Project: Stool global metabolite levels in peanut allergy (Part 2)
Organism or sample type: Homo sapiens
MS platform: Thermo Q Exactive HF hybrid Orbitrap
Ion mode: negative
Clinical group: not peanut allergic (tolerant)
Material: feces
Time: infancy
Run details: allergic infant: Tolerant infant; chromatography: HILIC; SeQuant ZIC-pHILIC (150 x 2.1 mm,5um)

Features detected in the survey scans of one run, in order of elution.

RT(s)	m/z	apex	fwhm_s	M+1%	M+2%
1562	101.9798	4.9e4	20	-	-
1562	450.8412	4.1e4	59	-	-
1562	124.0008	3.4e4	14	-	-
1563	129.0549	5.8e4	36	-	-
1563	101.0231	4.0e4	22	-	-
1563	91.0051	3.9e4	11	-	-
1563	94.9626	3.8e4	25	-	-
1566	409.8665	4.0e4	107	-	-
1569	144.9426	5.5e4	11	-	-
1569	96.9763	3.7e4	10	-	-
1570	101.9879	4.6e4	19	-	-
1571	102.9887	4.4e4	9	-	-
1573	367.8815	1.9e5	35	-	-
1573	124.0006	8.9e4	12	-	-
1573	484.8500	7.4e4	45	-	-
1573	101.0597	6.5e4	17	-	-
1573	101.9799	5.5e4	10	-	-
1573	93.0178	5.0e4	28	-	-
1573	546.8248	4.6e4	35	-	-
1573	102.0551	4.5e4	17	-	-
1573	115.0391	4.5e4	35	-	-
1574	824.7248	9.4e4	33	-	-
1574	143.0707	5.9e4	180	-	-
1574	117.0184	5.1e4	12	-	-
1574	103.0389	5.0e4	19	-	-
1574	234.1689	3.6e4	69	-	-
1575	140.9649	1.6e5	188	-	-
1576	440.8861	5.5e4	34	-	-
1576	336.8946	5.1e4	19	-	-
1576	453.8496	4.0e4	14	-	-
1576	94.9631	3.6e4	33	-	-
1576	188.8926	3.6e4	23	-	-
1578	89.0080	7.8e4	11	-	-
1578	250.9394	7.3e4	20	-	-
1578	378.8857	6.9e4	33	-	-
1578	665.7785	5.9e4	20	-	-
1578	100.0006	5.3e4	11	-	-
1578	92.0334	3.9e4	10	-	-
1579	145.9828	1.3e5	20	11	-
1579	506.8319	1.2e5	43	-	-
1579	440.8601	1.1e5	41	-	-
1579	356.9036	1.0e5	29	-	-
1579	124.0007	9.2e4	16	-	-
1579	96.9763	4.3e4	19	-	-
1579	128.0344	4.2e4	24	-	-
1579	200.9566	4.2e4	25	-	-
1579	771.7419	3.5e4	13	-	-
1580	100.9659	1.6e5	10	-	-
1580	612.7962	1.4e5	38	-	-
1580	115.0755	1.1e5	215	-	-
1580	89.0382	7.1e4	6	-	-
1580	268.9242	6.1e4	24	-	-
1580	930.6878	4.8e4	29	-	-
1580	150.9619	4.3e4	21	-	-
1580	632.7916	3.9e4	15	-	-
1581	101.0024	1.0e5	5	-	-
1581	84.9896	8.3e4	29	-	-
1581	144.9433	6.8e4	29	-	-
1581	166.0536	6.5e4	12	-	-
1581	100.0006	5.7e4	6	-	-
1581	122.9421	5.2e4	18	-	-
1581	146.9789	5.1e4	30	-	-
1581	166.9180	5.1e4	19	-	-
1581	111.0190	3.5e4	21	-	-
1583	559.8138	6.5e4	29	-	-
1583	129.0549	6.2e4	20	-	-
1583	685.7748	6.0e4	8	-	-
1583	117.0184	4.7e4	10	-	-
1583	168.9610	3.6e4	25	-	-
1584	718.7610	7.1e4	28	-	-
1584	312.9140	6.9e4	32	-	-
1584	166.9960	4.4e4	10	-	-
1584	102.9888	4.1e4	14	-	-
1584	134.9847	3.9e4	26	-	-
1584	389.8774	3.6e4	22	-	-
1584	115.0391	3.4e4	19	-	-
1585	101.0030	1.4e5	10	-	-
1585	89.0387	7.9e4	15	-	-
1585	145.0063	6.0e4	11	-	-
1585	76.9689	4.5e4	66	-	-
1585	122.9914	4.3e4	11	-	-
1585	91.0366	3.9e4	21	-	-
1585	738.7564	3.5e4	29	-	-
1586	145.9781	7.0e4	36	-	-
1586	101.9798	6.9e4	19	-	-
1586	100.0006	3.7e4	6	-	-
1589	145.9829	8.1e4	6	-	-
1589	143.0707	5.3e4	32	-	-
1589	102.0550	3.7e4	23	-	-
1590	101.0597	6.5e4	32	-	-
1591	89.0084	7.5e4	34	-	-
1591	101.9799	6.8e4	27	-	-
1591	105.9350	5.2e4	47	-	-
1591	397.8588	4.8e4	33	-	-
1594	129.0549	5.2e4	58	-	-
1594	120.9714	3.5e4	16	-	-
1595	93.0178	4.7e4	18	-	-
1595	145.0068	3.6e4	6	-	-
1596	89.0382	7.4e4	14	-	-
1596	101.0232	3.9e4	9	-	-
1598	101.0024	6.3e4	11	-	-
1598	417.8551	5.1e4	23	-	-
1598	128.0345	3.6e4	40	-	-
1599	89.0080	7.0e4	10	-	-
1599	111.0191	4.4e4	22	-	-
1599	101.0234	3.7e4	12	-	-
1599	84.9896	3.7e4	17	-	-
1602	250.9202	3.8e4	39	-	-
1607	117.0184	5.0e4	51	-	-
1607	101.0234	3.7e4	8	-	-
1608	91.0388	9.1e4	75	-	-
1608	283.9061	3.9e4	41	-	-
1611	95.9791	7.2e4	41	-	-
1611	89.0386	7.0e4	8	-	-
1611	93.0178	4.8e4	27	-	-
1611	394.8507	4.6e4	35	-	-
1611	120.9715	4.0e4	15	-	-
1611	105.9349	3.9e4	29	-	-
1611	140.9775	3.7e4	23	-	-
1612	101.0598	6.4e4	30	-	-
1612	115.0392	4.0e4	24	-	-
1612	101.0232	3.9e4	8	-	-
1612	94.9632	3.6e4	12	-	-
1612	288.8866	3.5e4	26	-	-
1614	134.9604	8.0e4	68	-	-
1616	74.9927	2.3e5	41	9	-
1616	92.0333	3.5e4	34	-	-
1618	89.0387	6.6e4	14	-	-
1619	96.9764	3.9e4	48	-	-
1620	89.0084	6.8e4	5	-	-
1621	115.0755	9.5e4	53	-	-
1621	101.0234	3.9e4	9	-	-
1621	111.0190	3.6e4	21	-	-
1624	120.9715	3.5e4	17	-	-
1624	100.9660	3.5e4	17	-	-
1629	93.0003	9.0e4	64	-	-
1629	115.0392	3.4e4	22	-	-
1630	74.9927	2.3e5	24	-	-
1632	310.8774	4.4e4	13	-	-
1633	92.0205	8.2e4	73	-	-
1633	244.9054	6.9e4	13	-	-
1636	204.9127	2.3e5	18	-	-
1636	326.8511	4.4e4	11	-	-
1636	120.9714	4.0e4	21	-	-
1637	103.0391	3.6e4	28	-	-
1638	260.8794	6.0e4	22	-	-
1640	101.0597	6.8e4	29	-	-
1640	162.9392	4.5e4	24	-	-
1640	342.8254	4.0e4	21	-	-
1641	89.0080	8.2e4	31	-	-
1641	134.9603	5.2e4	11	-	-
1641	143.0706	5.2e4	34	-	-
1641	117.0184	3.9e4	7	-	-
1641	94.9626	3.7e4	16	-	-
1644	95.9792	7.4e4	16	-	-
1644	304.8694	4.1e4	21	-	-
1645	102.0550	4.0e4	20	-	-
1647	89.0383	8.5e4	20	-	-
1647	96.9764	4.7e4	10	-	-
1647	91.0364	3.9e4	35	-	-
1647	140.9388	3.7e4	21	-	-
1650	117.9617	4.7e4	16	-	-
1650	158.9364	3.5e4	14	-	-
1651	92.0333	4.2e4	34	-	-
1651	98.9659	3.8e4	10	-	-
1651	94.9960	3.4e4	24	-	-
1653	101.0598	8.5e4	13	-	-
1653	115.9746	4.8e4	10	-	-
1653	120.9714	4.0e4	17	-	-
1654	160.9851	2.3e5	13	-	-
1654	101.0234	4.8e4	43	-	-
1654	123.9796	4.3e4	16	-	-
1654	72.9797	4.1e4	13	-	-
1654	76.9688	4.1e4	15	-	-
1654	194.9487	4.1e4	19	-	-
1654	156.9513	3.6e4	17	-	-
1654	127.0756	3.6e4	15	-	-
1655	200.9412	2.0e5	45	-	-
1655	97.9827	1.5e5	20	-	-
1655	140.0052	7.5e4	21	-	-
1655	143.0705	5.7e4	44	-	-
1655	496.7111	5.1e4	23	-	-
1655	399.8208	4.1e4	15	-	-
1655	194.9073	4.1e4	13	-	-
1655	157.9396	3.8e4	8	-	-
1657	162.9528	1.9e5	32	-	-
1657	200.9085	9.5e4	25	-	-
1657	129.0549	6.4e4	21	-	-
1657	422.7978	6.0e4	23	-	-
1657	161.9567	5.8e4	20	-	-
1657	103.0391	4.2e4	24	-	-
1657	94.9630	3.7e4	37	-	-
1658	74.9667	1.5e5	15	-	-
1658	376.7710	1.3e5	21	-	-
1658	322.8415	7.2e4	32	-	-
1658	294.8513	5.3e4	16	-	-
1658	165.0401	3.6e4	12	-	-
1659	536.7297	2.1e5	19	15	47
1659	294.8255	2.0e5	19	-	-
1659	420.7996	1.8e5	27	-	-
1659	254.8626	1.8e5	31	-	-
1659	498.7741	1.7e5	18	-	-
1659	474.7299	1.5e5	16	-	-
1659	182.9097	1.4e5	12	-	-
1659	512.6852	1.2e5	16	-	-
1659	100.9635	1.1e5	11	-	-
1659	218.9137	1.1e5	22	-	-
1659	159.9649	1.0e5	24	-	-
1659	636.6866	9.9e4	18	11	61
1659	256.8699	9.0e4	6	-	-
1659	89.0080	8.9e4	14	-	-
1659	414.7657	7.6e4	22	-	-
1659	172.9253	7.2e4	19	-	-
1659	171.1383	7.0e4	44	-	-
1659	244.8929	6.9e4	5	-	-
1659	514.6836	5.3e4	18	-	-
1659	210.8809	5.1e4	5	-	-
1659	600.7282	4.5e4	9	-	-
1659	138.9907	4.4e4	15	-	-
1659	114.0551	4.3e4	6	-	-
1659	188.9801	3.8e4	10	-	-
1659	159.0656	3.6e4	5	-	-
1660	400.8156	2.1e5	19	-	-
1660	144.9538	1.8e5	28	-	-
1660	358.7993	1.8e5	27	-	-
1660	598.7304	8.8e4	16	-	-
1660	278.8516	8.2e4	23	-	-
1660	362.8598	8.0e4	24	-	-
1660	161.9440	8.0e4	48	-	-
1660	101.0597	7.9e4	7	-	-
1660	115.9747	7.7e4	9	-	-
1660	184.9287	7.1e4	43	-	-
1660	183.9645	6.8e4	20	-	-
1660	500.7724	6.7e4	16	-	-
1660	340.8135	6.5e4	11	-	-
1660	87.0076	5.6e4	18	-	-
1660	520.7556	5.5e4	22	-	-
1660	574.6846	5.0e4	16	-	-
1660	101.9589	4.8e4	13	-	-
1660	432.7378	4.4e4	12	-	-
1660	179.9289	4.3e4	21	-	-
1660	302.8577	4.0e4	11	-	-
1660	440.7695	3.7e4	12	-	-
1660	145.0972	3.5e4	6	-	-
1660	244.9104	3.5e4	15	-	-
1662	92.0205	7.1e4	26	-	-
1662	93.0178	5.6e4	29	-	-
1662	145.9488	5.0e4	28	-	-
1662	101.0232	4.5e4	35	-	-
1662	154.9494	4.1e4	14	-	-
1662	75.0076	4.1e4	48	-	-
1662	164.0709	4.0e4	15	-	-
1662	183.9049	3.7e4	7	-	-
1663	160.9859	2.4e5	16	-	-
1663	116.9360	2.4e5	13	-	-
1663	116.9819	2.2e5	20	-	-
1663	160.9124	2.2e5	13	-	-
1663	237.8642	1.4e5	24	-	-
1663	382.8436	1.2e5	28	-	-
1663	476.7274	9.0e4	12	-	-
1663	198.8550	8.9e4	13	-	-
1663	430.7393	8.7e4	19	-	-
1663	139.9452	8.1e4	16	-	-
1663	198.9567	8.1e4	21	-	-
1663	236.9281	6.3e4	28	-	-
1663	96.0019	5.5e4	32	-	-
1663	111.0190	5.2e4	43	-	-
1663	202.9008	4.7e4	23	-	-
1663	72.9801	4.1e4	33	-	-
1663	72.9575	4.0e4	16	-	-
1663	131.0705	3.4e4	6	-	-
1664	100.9636	1.1e5	12	-	-
1664	115.0754	1.1e5	10	-	-
1664	140.9389	5.1e4	21	-	-
1664	115.0390	4.9e4	10	-	-
1664	92.0333	4.7e4	41	-	-
1664	129.0911	3.9e4	10	-	-
1664	612.6419	3.6e4	18	-	-
1664	127.0756	3.4e4	10	-	-
1665	74.9667	1.6e5	16	-	-
1665	101.0597	8.8e4	11	-	-
1665	117.9539	6.5e4	22	-	-
1667	119.0007	2.4e5	31	-	-
1667	282.8874	1.9e5	36	-	-
1667	674.6410	5.4e4	7	-	-
1667	123.9798	5.2e4	17	-	-
1667	194.9074	5.1e4	9	-	-
1667	91.0051	4.6e4	24	-	-
1668	116.9808	2.3e5	8	-	-
1668	160.9846	2.2e5	6	-	-
1668	117.9620	1.0e5	13	-	-
1668	166.0537	7.5e4	80	-	-
1668	458.7556	6.0e4	24	-	-
1668	134.9603	5.5e4	21	-	-
1669	129.0549	6.1e4	27	-	-
1669	89.0388	5.4e4	10	-	-
1669	105.9350	3.8e4	18	-	-
1669	158.9365	3.5e4	18	-	-
1670	116.9817	2.2e5	7	-	-
1670	117.0183	4.6e4	20	-	-
1670	102.0550	4.2e4	27	-	-
1671	130.0865	2.1e5	123	-	-
1671	160.9860	2.0e5	14	-	-
1671	111.0190	6.1e4	13	-	-
1671	116.9349	6.1e4	8	-	-
1671	95.9678	4.4e4	15	-	-
1671	115.0392	3.6e4	7	-	-
1673	91.0388	8.7e4	16	-	-
1673	171.1384	5.8e4	52	-	-
1673	128.0345	4.8e4	13	-	-
1674	156.9388	2.2e5	49	-	-
1674	162.9390	5.2e4	16	-	-
1674	98.0236	4.3e4	24	-	-
1676	97.9827	1.1e5	15	-	-
1676	89.0387	7.9e4	14	-	-
1676	101.0598	7.5e4	14	-	-
1676	91.0366	3.9e4	26	-	-
1677	244.9314	7.8e4	47	-	-
1677	100.9639	3.9e4	18	-	-
1677	129.0913	3.6e4	7	-	-
1680	101.0234	4.8e4	12	-	-
1680	91.0052	4.0e4	39	-	-
1681	115.0755	9.6e4	17	-	-
1681	89.0081	8.3e4	18	-	-
1681	97.9829	5.2e4	10	-	-
1682	94.9626	3.8e4	39	-	-
1682	96.9762	3.5e4	14	-	-
1684	89.0382	7.2e4	6	-	-
1684	144.9538	4.5e4	8	-	-
1685	156.9425	5.0e4	13	-	-
1685	92.0334	4.6e4	26	-	-
1685	102.0550	4.4e4	18	-	-
1685	101.0233	3.6e4	5	-	-
1685	128.0344	3.6e4	12	-	-
1688	134.9604	6.4e4	17	-	-
1688	122.9667	3.8e4	14	-	-
1689	115.0392	4.2e4	21	-	-
1690	101.0233	4.3e4	12	-	-
1690	143.0707	4.3e4	46	-	-
1692	129.0549	5.1e4	12	-	-
1694	162.9393	5.5e4	23	-	-
1694	260.8795	5.3e4	43	-	-
1694	93.0178	4.2e4	16	-	-
1694	304.8695	3.7e4	29	-	-
1695	89.0083	7.3e4	13	-	-
1698	91.0388	1.0e5	26	-	-
1700	95.9791	6.6e4	94	-	-
1700	120.9715	4.2e4	17	-	-
1700	96.9764	3.6e4	17	-	-
1700	80.0107	3.5e4	8	-	-
1701	204.9128	1.7e5	39	-	-
1702	93.0003	1.0e5	37	-	-
1702	101.0234	3.8e4	12	-	-
1703	89.0383	7.0e4	8	-	-
1703	129.0548	5.1e4	7	-	-
1703	244.9054	5.0e4	29	-	-
1706	89.0079	6.8e4	15	-	-
1710	129.0549	4.2e4	16	-	-
1713	92.0205	8.5e4	66	-	-
1714	89.0084	6.8e4	9	-	-
1714	96.9764	3.7e4	17	-	-
1718	89.0078	6.3e4	7	-	-
1718	89.0381	5.4e4	17	-	-
1721	138.9408	4.0e4	9	-	-
1722	89.0083	7.0e4	19	-	-
1722	93.0178	3.6e4	8	-	-
1726	91.0365	3.5e4	17	-	-
1727	129.0549	4.1e4	16	-	-
1733	121.0286	1.5e5	97	-	-
1734	115.0392	3.7e4	8	-	-
1738	92.0333	3.7e4	45	-	-
1741	120.9715	4.1e4	40	-	-
1742	93.0178	4.3e4	21	-	-
1742	129.0550	4.2e4	20	-	-
1743	89.0082	7.2e4	18	-	-
1745	140.9649	9.1e4	58	10	-
1745	143.0708	3.8e4	13	-	-
1747	89.0382	6.1e4	18	-	-
1748	101.0234	4.1e4	42	-	-
1748	117.0185	3.4e4	21	-	-
1750	120.9715	4.1e4	10	-	-
1751	116.9588	4.9e4	8	-	-
1752	171.1385	4.5e4	40	-	-
1752	172.9573	3.7e4	77	-	-
1752	143.0707	3.7e4	23	-	-
1755	93.0179	4.5e4	12	-	-
1760	91.0388	9.9e4	42	-	-
1760	89.0390	4.7e4	8	-	-
1762	89.0386	5.5e4	11	-	-
1768	89.0386	7.4e4	19	-	-
1768	101.0234	4.1e4	16	-	-
1768	91.0367	3.5e4	31	-	-
1770	93.0178	4.7e4	11	-	-
1772	129.0549	5.0e4	27	-	-
1772	94.9631	3.5e4	13	-	-
1774	96.9591	3.6e4	65	-	-
1775	95.9791	6.4e4	12	-	-
1778	101.0234	3.7e4	13	-	-
1779	128.0345	3.8e4	11	-	-
1780	93.0178	4.1e4	7	-	-
1780	94.9627	3.4e4	10	-	-
1782	89.0082	7.4e4	41	-	-
1782	143.0707	4.1e4	17	-	-
1782	92.0333	3.7e4	18	-	-
1787	89.0383	7.4e4	13	-	-
1787	89.0087	3.5e4	7	-	-
